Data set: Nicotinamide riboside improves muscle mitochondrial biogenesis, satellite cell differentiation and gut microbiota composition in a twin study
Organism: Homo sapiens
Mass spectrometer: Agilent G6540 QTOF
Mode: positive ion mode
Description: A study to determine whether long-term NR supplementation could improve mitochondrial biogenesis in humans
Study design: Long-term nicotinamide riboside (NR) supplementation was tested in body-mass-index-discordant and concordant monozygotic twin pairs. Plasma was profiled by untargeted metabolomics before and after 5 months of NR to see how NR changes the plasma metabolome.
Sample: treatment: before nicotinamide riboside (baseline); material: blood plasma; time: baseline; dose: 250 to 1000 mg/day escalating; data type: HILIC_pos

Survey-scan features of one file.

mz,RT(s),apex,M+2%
905.515,175,4.7e2,-
309.295,175,4.4e2,-
172.133,175,7.4e2,-
316.322,175,6.3e2,-
90.935,175,5.3e2,-
354.338,175,4.0e2,-
497.341,175,4.0e2,-
358.093,176,7.4e2,-
538.537,176,4.6e2,-
428.337,176,1.0e3,-
166.086,176,7.7e2,-
881.512,176,7.5e2,-
382.375,176,7.0e2,-
203.065,176,5.8e2,-
92.933,176,5.1e2,-
265.115,176,4.9e2,-
558.419,176,3.8e2,-
282.280,177,6.9e2,-
454.375,177,5.2e2,-
322.288,177,4.9e2,-
79.989,177,4.1e2,-
599.504,178,8.1e2,-
195.185,178,4.8e2,-
782.568,178,4.1e2,-
710.205,178,3.8e2,-
199.131,178,8.4e2,-
266.220,178,5.7e2,-
222.112,178,4.2e2,-
226.159,179,1.3e3,-
181.134,179,7.4e2,-
181.169,179,4.8e2,-
156.113,179,4.1e2,-
193.140,179,3.9e2,-
129.102,180,8.5e2,-
195.148,180,6.0e2,-
213.197,180,5.2e2,-
629.549,180,3.8e2,-
231.171,180,5.7e2,-
301.119,180,4.8e2,-
409.371,181,7.6e2,-
